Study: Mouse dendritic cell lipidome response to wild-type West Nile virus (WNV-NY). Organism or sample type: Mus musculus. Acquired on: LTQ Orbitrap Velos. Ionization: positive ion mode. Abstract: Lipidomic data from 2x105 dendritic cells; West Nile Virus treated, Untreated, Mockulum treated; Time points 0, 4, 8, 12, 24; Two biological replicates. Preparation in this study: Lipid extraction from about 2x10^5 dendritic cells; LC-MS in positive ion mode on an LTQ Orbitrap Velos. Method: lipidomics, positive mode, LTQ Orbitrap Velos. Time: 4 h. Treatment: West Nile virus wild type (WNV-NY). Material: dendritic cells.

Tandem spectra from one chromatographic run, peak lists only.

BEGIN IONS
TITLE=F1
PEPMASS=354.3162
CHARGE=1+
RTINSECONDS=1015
103.076 100
285.013 55
163.133 8
119.071 5
326.940 4
330.927 4
329.858 4
171.872 4
340.681 3
282.014 3
END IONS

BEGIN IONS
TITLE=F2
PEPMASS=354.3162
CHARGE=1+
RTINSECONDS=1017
103.078 100
175.137 58
267.032 54
337.222 42
325.019 24
313.081 18
310.707 17
309.250 14
322.330 13
295.170 11
END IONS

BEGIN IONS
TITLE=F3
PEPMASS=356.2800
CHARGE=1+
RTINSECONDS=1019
227.110 100
339.189 69
338.201 11
325.925 7
311.299 6
226.275 6
268.006 4
256.148 4
228.146 3
268.991 2
END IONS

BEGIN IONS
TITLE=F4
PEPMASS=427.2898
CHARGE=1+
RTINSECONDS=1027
410.274 100
409.106 83
315.184 39
313.293 34
185.036 21
329.166 20
381.204 16
339.380 15
358.420 12
171.167 11
END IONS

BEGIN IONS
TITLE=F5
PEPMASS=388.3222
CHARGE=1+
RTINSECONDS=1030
371.218 100
370.238 27
343.278 17
328.161 10
372.246 9
163.127 7
332.159 6
345.399 6
356.354 6
361.232 5
END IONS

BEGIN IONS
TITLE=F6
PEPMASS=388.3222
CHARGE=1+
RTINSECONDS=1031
371.289 100
370.452 39
343.225 23
325.310 10
356.355 10
332.051 9
379.311 7
339.301 6
278.262 5
314.300 5
END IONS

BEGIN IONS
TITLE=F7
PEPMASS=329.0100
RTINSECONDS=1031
268.266 100
98.985 69
174.994 19
176.991 8
195.038 5
252.999 3
END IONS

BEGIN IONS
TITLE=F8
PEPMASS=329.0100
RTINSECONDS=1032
268.230 100
252.962 78
251.004 36
311.179 15
175.036 4
177.055 3
255.191 3
271.169 2
229.145 2
END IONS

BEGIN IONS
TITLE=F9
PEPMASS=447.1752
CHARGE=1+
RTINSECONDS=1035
391.088 100
335.078 38
417.159 35
241.226 29
176.969 25
361.076 17
431.123 17
215.123 13
429.326 12
271.228 12
END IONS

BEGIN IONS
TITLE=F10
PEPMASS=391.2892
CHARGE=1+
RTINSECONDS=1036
279.161 100
148.982 82
113.139 39
261.167 26
167.012 25
373.261 21
335.136 9
374.336 6
331.296 5
334.398 5
END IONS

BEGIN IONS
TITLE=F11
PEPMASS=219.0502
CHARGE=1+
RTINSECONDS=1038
140.999 100
201.115 13
149.095 13
159.082 8
163.181 8
175.053 7
178.092 4
94.988 4
202.010 3
57.042 2
END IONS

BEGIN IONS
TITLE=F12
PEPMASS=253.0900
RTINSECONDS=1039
235.178 100
211.097 36
193.100 30
197.176 23
217.227 23
207.216 18
195.112 17
221.216 16
175.056 15
169.177 13
END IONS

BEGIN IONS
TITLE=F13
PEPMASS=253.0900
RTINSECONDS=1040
235.109 100
211.109 45
193.042 30
217.180 26
197.093 26
177.086 24
207.225 20
225.118 19
221.090 18
194.977 12
END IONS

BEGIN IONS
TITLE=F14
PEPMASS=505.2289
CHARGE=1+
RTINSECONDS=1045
488.226 100
487.315 96
445.398 15
469.331 15
443.437 14
461.271 13
424.883 13
301.670 12
433.365 11
460.258 11
END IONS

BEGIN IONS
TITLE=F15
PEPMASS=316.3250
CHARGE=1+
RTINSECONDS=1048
298.198 100
307.240 57
288.148 46
299.067 40
188.162 28
271.232 27
284.275 23
257.195 19
260.278 17
256.151 17
END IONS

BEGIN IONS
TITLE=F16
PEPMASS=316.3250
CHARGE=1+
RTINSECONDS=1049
299.349 100
307.321 83
298.244 56
270.335 41
188.134 24
174.022 23
281.239 23
242.244 19
227.102 17
274.283 15
END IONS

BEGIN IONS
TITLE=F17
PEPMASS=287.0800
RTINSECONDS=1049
177.069 100
287.084 91
224.968 15
244.266 9
160.978 9
125.001 8
222.971 7
269.192 7
98.985 5
245.269 5
END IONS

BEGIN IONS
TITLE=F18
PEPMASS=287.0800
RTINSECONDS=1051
269.182 100
177.107 64
217.199 23
255.304 20
245.299 15
231.109 13
259.243 12
222.963 12
227.243 11
251.178 10
END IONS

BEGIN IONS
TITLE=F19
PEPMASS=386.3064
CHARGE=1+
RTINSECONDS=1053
377.399 100
201.796 98
186.062 87
355.814 85
142.990 77
247.223 77
147.934 72
END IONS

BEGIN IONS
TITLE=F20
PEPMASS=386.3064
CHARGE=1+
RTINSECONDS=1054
368.252 100
369.239 76
341.283 57
331.132 34
326.026 32
283.309 30
323.293 20
149.189 16
377.334 14
350.058 14
END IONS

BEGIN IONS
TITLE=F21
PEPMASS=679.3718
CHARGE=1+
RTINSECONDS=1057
662.505 100
670.321 79
661.585 37
619.544 36
668.201 33
594.141 29
583.174 25
549.032 21
592.941 21
581.251 20
END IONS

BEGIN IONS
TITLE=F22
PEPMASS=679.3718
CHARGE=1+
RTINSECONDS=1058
662.531 100
661.313 60
670.187 40
648.764 29
619.680 21
594.117 18
600.776 18
574.368 16
475.315 16
652.931 13
END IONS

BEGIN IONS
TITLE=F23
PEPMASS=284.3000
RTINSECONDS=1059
158.134 100
256.292 49
267.251 19
266.276 14
170.189 11
223.028 7
142.112 7
127.096 6
239.234 6
186.978 6
END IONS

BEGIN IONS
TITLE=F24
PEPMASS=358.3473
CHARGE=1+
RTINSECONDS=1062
313.181 100
341.328 89
191.079 83
340.281 73
295.140 22
135.095 16
271.785 16
315.009 15
302.299 15
342.155 14
END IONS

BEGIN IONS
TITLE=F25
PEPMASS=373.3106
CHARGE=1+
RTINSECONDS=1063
355.292 100
357.222 51
182.234 44
313.126 25
327.175 17
187.099 15
133.136 14
212.200 12
328.651 11
265.275 11
END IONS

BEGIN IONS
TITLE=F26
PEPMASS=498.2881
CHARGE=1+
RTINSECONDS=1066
480.264 100
313.305 24
481.445 10
463.159 8
453.414 7
393.311 5
435.273 3
106.063 3
432.970 3
372.950 3
END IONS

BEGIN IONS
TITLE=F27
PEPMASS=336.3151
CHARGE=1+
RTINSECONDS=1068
319.287 100
318.289 33
291.292 12
206.233 6
149.026 6
301.274 6
222.245 6
205.069 5
223.236 4
177.105 4
END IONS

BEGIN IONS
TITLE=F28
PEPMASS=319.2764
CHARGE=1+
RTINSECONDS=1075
151.058 100
257.155 25
133.019 24
301.186 16
277.222 3
302.322 3
169.107 2
263.247 2
END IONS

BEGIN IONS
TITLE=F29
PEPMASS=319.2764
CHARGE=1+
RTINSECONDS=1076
151.010 100
133.043 23
301.127 23
257.227 22
89.124 17
302.147 4
END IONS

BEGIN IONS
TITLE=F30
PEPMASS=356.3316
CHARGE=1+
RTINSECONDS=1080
339.285 100
313.312 72
338.293 37
227.096 25
311.149 22
326.012 16
267.094 13
267.985 9
255.060 9
340.032 8
END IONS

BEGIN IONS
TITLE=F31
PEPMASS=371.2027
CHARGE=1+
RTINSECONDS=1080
371.202 100
215.085 33
159.022 24
195.038 10
101.061 7
165.033 3
211.054 2
116.969 2
271.149 1
268.952 1
END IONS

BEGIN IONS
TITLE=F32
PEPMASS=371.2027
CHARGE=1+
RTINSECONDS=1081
215.019 100
158.971 50
355.087 20
328.978 12
164.996 9
259.184 9
211.083 8
315.239 7
353.101 6
83.081 6
END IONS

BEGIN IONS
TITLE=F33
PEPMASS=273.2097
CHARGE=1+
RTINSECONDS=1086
241.192 100
255.231 97
217.164 63
215.123 20
199.154 20
213.120 19
256.137 18
245.226 17
147.168 9
201.136 9
END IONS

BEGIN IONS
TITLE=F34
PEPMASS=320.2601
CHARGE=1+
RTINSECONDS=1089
303.237 100
304.130 32
312.204 31
285.306 28
276.320 20
289.352 16
149.113 15
153.086 15
293.150 12
147.165 11
END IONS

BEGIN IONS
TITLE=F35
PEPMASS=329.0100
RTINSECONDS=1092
98.985 100
268.266 63
174.994 24
176.991 13
195.038 4
253.001 4
251.000 3
311.240 2
END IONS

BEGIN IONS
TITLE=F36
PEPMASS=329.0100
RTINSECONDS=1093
252.938 100
268.211 65
250.956 43
311.082 19
174.999 8
283.209 4
319.981 4
301.342 3
269.213 3
251.802 3
END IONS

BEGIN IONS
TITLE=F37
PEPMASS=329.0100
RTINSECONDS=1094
252.961 100
268.257 71
250.976 56
311.280 21
174.961 19
301.188 7
269.206 6
177.033 5
215.222 3
283.235 3
END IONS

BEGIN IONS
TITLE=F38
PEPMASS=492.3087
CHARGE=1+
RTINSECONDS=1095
194.980 100
447.430 49
474.287 43
483.810 38
475.328 24
484.421 18
438.991 10
460.351 8
436.391 7
482.714 7
END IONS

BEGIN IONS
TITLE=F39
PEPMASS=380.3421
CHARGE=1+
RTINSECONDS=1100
363.282 100
362.250 15
335.267 14
320.316 5
309.191 2
339.075 2
319.175 2
334.033 2
END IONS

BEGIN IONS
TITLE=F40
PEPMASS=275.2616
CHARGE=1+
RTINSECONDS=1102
257.193 100
107.099 75
89.071 26
259.283 12
233.147 11
247.244 11
217.172 7
173.124 6
137.058 6
219.130 5
END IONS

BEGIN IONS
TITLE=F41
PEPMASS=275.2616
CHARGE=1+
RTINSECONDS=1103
257.177 100
107.065 70
89.116 25
258.082 7
190.811 7
201.244 6
219.278 6
233.241 5
149.118 5
231.190 5
END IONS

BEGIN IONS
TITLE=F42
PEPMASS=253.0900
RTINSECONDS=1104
235.150 100
192.951 28
211.057 21
217.141 19
207.187 16
221.262 15
197.140 14
95.119 10
169.044 9
177.130 8
END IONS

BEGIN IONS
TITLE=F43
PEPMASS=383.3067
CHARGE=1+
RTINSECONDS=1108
365.324 100
271.229 54
366.266 34
323.324 28
339.380 14
338.391 14
213.221 13
295.073 12
297.186 12
196.166 11
END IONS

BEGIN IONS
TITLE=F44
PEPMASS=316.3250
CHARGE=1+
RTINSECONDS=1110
280.334 100
298.250 81
307.227 58
274.177 45
245.148 43
299.187 40
204.191 33
270.108 28
263.178 21
288.214 20
END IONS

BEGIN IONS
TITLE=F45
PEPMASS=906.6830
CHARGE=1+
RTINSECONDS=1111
889.576 100
291.307 14
349.280 11
231.073 9
831.793 7
887.760 7
233.145 6
429.023 6
465.151 6
407.211 6
END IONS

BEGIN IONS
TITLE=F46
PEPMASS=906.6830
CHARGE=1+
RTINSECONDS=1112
889.650 100
407.121 15
888.610 13
233.160 13
349.233 12
291.219 9
657.568 7
599.676 7
520.203 6
465.430 6
END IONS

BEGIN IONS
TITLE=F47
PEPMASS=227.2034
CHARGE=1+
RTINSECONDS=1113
209.146 100
195.209 98
177.084 21
191.184 19
171.185 13
199.139 9
181.152 8
163.139 7
165.074 7
153.016 6
END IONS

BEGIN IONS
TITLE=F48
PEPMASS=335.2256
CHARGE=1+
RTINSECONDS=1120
317.262 100
303.072 28
195.096 22
229.172 22
293.263 20
325.977 18
149.083 16
290.179 14
279.228 14
223.153 13
END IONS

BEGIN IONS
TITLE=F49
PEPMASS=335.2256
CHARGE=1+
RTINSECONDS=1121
317.266 100
303.223 46
299.138 26
195.080 24
275.114 18
204.879 17
223.062 17
281.266 15
318.213 12
177.121 12
END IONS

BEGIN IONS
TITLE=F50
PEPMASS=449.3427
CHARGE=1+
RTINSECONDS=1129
243.020 100
431.314 35
417.181 21
393.158 19
179.088 12
389.287 7
243.784 7
213.037 5
147.058 4
432.205 4
END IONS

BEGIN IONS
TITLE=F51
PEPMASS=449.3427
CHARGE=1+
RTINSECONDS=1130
242.979 100
431.286 30
417.323 29
432.407 17
179.033 15
393.164 15
440.172 7
418.275 5
391.260 5
146.958 4
END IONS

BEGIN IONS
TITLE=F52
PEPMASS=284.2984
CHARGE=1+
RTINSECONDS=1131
158.174 100
256.295 66
266.263 43
267.156 22
170.158 19
187.027 17
222.949 14
228.059 14
248.286 13
127.092 12
END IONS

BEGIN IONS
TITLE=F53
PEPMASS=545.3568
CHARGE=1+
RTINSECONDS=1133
536.456 100
524.271 74
489.240 65
525.213 59
527.510 52
482.397 44
483.468 32
465.162 31
528.298 30
471.314 29
END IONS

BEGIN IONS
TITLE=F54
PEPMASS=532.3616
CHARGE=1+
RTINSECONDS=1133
431.239 100
375.176 95
487.302 44
532.361 8
319.113 3
END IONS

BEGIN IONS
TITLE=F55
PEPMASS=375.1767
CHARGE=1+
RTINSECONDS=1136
319.114 100
375.177 75
263.050 46
320.117 9
264.054 3
END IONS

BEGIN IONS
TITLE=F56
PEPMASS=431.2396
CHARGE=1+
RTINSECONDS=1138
375.176 100
319.113 67
263.049 13
98.985 2
END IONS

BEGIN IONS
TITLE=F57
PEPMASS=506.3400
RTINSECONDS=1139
433.245 100
489.310 59
377.182 54
376.180 38
432.243 26
375.167 14
263.037 9
106.956 5
248.964 5
368.276 5
END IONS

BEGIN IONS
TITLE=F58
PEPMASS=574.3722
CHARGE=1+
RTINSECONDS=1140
375.176 100
431.238 21
319.111 12
487.300 2
263.042 2
376.162 2
END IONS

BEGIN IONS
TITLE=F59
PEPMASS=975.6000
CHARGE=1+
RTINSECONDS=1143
488.341 100
489.306 64
487.319 61
376.169 60
375.145 52
432.214 48
431.217 36
433.224 23
377.135 19
319.085 10
END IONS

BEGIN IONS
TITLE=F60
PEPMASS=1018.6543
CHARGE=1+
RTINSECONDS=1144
532.329 100
531.243 73
806.520 3
980.822 2
END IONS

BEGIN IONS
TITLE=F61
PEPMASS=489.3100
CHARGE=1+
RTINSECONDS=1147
377.182 100
376.178 64
320.117 22
321.117 20
375.174 17
431.228 12
433.248 12
319.111 8
487.297 6
263.049 5
END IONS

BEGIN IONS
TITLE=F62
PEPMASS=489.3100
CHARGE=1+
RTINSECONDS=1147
433.230 100
432.291 29
377.174 12
376.181 8
431.501 4
434.121 2
END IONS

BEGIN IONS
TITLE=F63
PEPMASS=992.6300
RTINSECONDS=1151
375.087 100
431.152 43
267.225 41
975.627 35
487.461 34
956.781 32
749.454 32
806.678 24
263.152 24
488.261 16
END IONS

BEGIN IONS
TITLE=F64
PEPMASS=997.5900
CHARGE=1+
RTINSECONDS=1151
510.303 100
511.298 62
509.266 50
END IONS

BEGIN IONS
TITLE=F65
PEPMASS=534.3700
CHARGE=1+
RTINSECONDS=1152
377.182 100
376.180 88
433.245 26
375.175 19
320.116 14
432.244 14
321.119 11
319.107 5
489.313 4
241.155 3
END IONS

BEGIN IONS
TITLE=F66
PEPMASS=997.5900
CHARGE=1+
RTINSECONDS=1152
510.307 100
509.305 54
511.271 50
941.654 4
END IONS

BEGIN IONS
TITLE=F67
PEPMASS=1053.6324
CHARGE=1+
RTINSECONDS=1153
567.231 100
997.622 99
998.477 36
1036.744 35
509.425 26
995.726 20
623.330 17
1018.865 16
551.131 16
585.268 16
END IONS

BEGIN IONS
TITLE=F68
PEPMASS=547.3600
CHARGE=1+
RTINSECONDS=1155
487.231 100
488.338 26
529.441 6
538.665 4
505.223 4
432.352 3
491.260 2
END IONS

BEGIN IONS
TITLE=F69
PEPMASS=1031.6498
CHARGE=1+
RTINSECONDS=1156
975.451 100
919.380 20
431.227 16
489.879 11
169.221 10
648.262 9
173.214 9
879.247 9
480.395 9
249.182 7
END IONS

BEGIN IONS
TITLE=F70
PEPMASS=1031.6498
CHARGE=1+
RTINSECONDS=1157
975.412 100
976.483 21
919.436 18
1014.605 14
918.636 5
1013.720 5
529.322 5
920.736 4
1016.480 3
996.052 2
END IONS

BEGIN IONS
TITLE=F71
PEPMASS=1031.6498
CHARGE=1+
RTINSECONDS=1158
975.536 100
976.548 30
1031.643 14
1013.776 8
974.756 7
1014.770 6
544.902 4
919.566 4
970.855 3
863.596 3
END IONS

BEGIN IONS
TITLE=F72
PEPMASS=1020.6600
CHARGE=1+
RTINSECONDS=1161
532.231 100
991.961 54
533.371 49
1003.052 41
534.218 39
980.626 37
531.297 32
963.906 29
507.533 23
353.334 19
END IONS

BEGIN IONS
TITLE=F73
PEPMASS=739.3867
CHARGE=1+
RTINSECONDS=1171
721.854 100
720.957 92
545.459 80
531.382 66
509.319 63
681.249 62
722.713 49
253.231 38
488.426 38
286.106 34
END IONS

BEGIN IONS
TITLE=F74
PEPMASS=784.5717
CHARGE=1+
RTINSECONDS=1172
766.575 100
298.273 88
487.401 42
728.548 15
767.576 13
263.269 9
245.264 5
431.361 5
708.554 5
281.306 4
END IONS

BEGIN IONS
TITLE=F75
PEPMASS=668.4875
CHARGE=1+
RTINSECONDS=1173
623.355 100
651.351 30
660.092 18
622.287 15
182.227 15
531.233 14
547.242 13
487.383 13
625.505 12
608.419 12
END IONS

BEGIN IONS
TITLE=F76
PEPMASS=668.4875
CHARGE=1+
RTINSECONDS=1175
623.333 100
651.218 42
650.378 31
624.337 19
609.558 14
531.354 12
608.506 11
186.170 10
633.367 10
622.396 9
END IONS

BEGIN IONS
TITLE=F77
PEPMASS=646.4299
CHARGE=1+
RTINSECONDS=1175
142.124 100
160.135 47
301.255 7
234.874 7
335.358 7
269.252 7
257.299 7
304.077 7
411.451 7
564.082 7
END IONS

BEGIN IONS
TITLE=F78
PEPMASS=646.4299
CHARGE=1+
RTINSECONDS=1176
628.408 100
160.041 64
142.070 38
629.370 16
611.446 15
615.456 11
588.441 11
531.360 9
583.441 9
601.367 7
END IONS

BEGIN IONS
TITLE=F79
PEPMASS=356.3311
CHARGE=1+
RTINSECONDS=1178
286.013 100
285.013 54
287.009 47
320.259 35
311.752 11
154.121 10
319.090 9
278.216 9
239.302 9
236.915 8
END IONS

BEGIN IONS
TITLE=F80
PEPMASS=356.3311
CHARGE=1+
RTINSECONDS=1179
338.201 100
320.216 62
268.036 58
339.245 42
326.121 34
269.092 29
348.245 25
311.160 24
199.178 14
321.213 10
END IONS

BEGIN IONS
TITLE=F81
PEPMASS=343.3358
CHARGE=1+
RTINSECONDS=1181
298.257 100
280.295 22
313.030 15
325.291 14
243.135 10
240.293 4
314.009 3
307.142 3
281.134 3
245.162 2
END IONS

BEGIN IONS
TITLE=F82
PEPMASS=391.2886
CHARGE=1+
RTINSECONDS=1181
149.025 100
161.038 18
148.992 17
167.002 9
349.347 6
374.149 6
336.377 6
201.219 6
180.958 6
160.196 6
END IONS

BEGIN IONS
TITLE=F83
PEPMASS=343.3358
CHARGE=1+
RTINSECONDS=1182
298.243 100
280.237 27
313.050 21
325.192 15
243.137 12
255.155 5
314.044 4
311.228 4
326.294 3
172.197 3
END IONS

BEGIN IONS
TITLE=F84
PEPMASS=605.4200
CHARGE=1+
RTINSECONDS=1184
547.386 100
546.364 25
335.151 20
549.153 9
588.034 7
280.241 5
279.240 5
588.690 5
530.117 4
597.433 4
END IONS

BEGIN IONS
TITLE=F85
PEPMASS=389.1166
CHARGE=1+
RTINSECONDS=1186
371.071 100
372.077 45
344.232 21
325.060 16
305.244 15
333.190 15
343.416 15
257.258 10
330.246 10
254.228 10
END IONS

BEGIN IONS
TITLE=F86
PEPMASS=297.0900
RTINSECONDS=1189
280.940 100
279.205 82
261.262 19
225.245 10
265.148 7
237.200 7
269.175 6
165.162 5
241.194 4
243.288 3
END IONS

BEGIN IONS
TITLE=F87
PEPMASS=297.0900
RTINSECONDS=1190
279.177 100
281.053 98
278.285 10
239.138 8
251.180 7
191.204 7
241.199 6
237.132 5
269.289 5
255.055 5
END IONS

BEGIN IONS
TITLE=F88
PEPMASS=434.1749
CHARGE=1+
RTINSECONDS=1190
98.985 100
210.952 18
99.990 6
287.128 6
352.860 6
195.100 5
130.069 5
406.983 5
249.313 5
288.997 5
END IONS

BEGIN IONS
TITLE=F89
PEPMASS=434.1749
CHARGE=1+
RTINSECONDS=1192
378.197 100
389.198 86
322.950 68
416.298 64
324.929 46
417.406 46
320.944 43
297.046 31
392.288 24
390.146 24
END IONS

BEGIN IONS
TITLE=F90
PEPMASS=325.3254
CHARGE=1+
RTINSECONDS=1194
253.213 100
307.251 38
267.237 6
253.947 6
280.232 5
289.263 4
308.353 4
205.203 4
163.124 4
283.251 4
END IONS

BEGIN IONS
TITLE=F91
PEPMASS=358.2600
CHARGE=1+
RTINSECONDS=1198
313.212 100
309.212 53
341.250 52
191.157 49
341.936 35
340.193 35
298.149 19
245.098 14
320.300 13
228.135 12
END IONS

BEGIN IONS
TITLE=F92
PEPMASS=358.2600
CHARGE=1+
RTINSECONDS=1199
313.256 100
191.062 68
340.159 58
341.211 57
309.205 51
323.179 15
320.364 14
295.156 12
135.094 11
330.007 10
END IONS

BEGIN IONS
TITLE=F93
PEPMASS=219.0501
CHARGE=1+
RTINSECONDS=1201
140.941 100
201.188 30
163.138 22
178.145 15
149.063 13
177.123 9
135.152 7
99.122 6
107.132 6
191.243 6
END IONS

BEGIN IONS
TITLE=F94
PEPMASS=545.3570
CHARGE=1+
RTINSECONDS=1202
527.472 100
528.510 42
501.504 29
502.196 18
301.063 17
283.219 17
424.669 15
488.579 12
469.549 11
335.172 11
END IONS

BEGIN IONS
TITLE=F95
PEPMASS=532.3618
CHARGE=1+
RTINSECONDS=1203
431.239 100
375.176 97
487.302 42
532.361 8
319.112 3
END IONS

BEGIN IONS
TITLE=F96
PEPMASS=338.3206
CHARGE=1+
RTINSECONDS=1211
320.236 100
321.263 97
303.300 80
293.251 64
294.256 34
209.087 15
226.094 15
322.394 14
162.946 13
292.334 13
END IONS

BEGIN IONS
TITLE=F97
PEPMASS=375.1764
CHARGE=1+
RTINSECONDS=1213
319.112 100
375.176 64
263.049 40
END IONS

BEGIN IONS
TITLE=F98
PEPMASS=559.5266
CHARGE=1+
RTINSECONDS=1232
541.473 100
542.445 100
396.766 35
501.439 31
379.124 26
465.055 24
280.294 22
473.411 12
514.071 12
343.323 10
END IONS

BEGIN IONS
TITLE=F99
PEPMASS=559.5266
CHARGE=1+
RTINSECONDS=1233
541.314 100
542.440 57
280.305 36
487.280 25
524.308 23
514.618 20
474.081 18
331.208 18
412.432 17
263.300 17
END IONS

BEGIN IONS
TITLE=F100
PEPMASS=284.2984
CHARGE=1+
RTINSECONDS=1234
256.231 100
158.197 64
266.299 43
142.155 24
267.262 17
252.222 16
225.237 16
243.129 14
187.016 13
223.006 12
END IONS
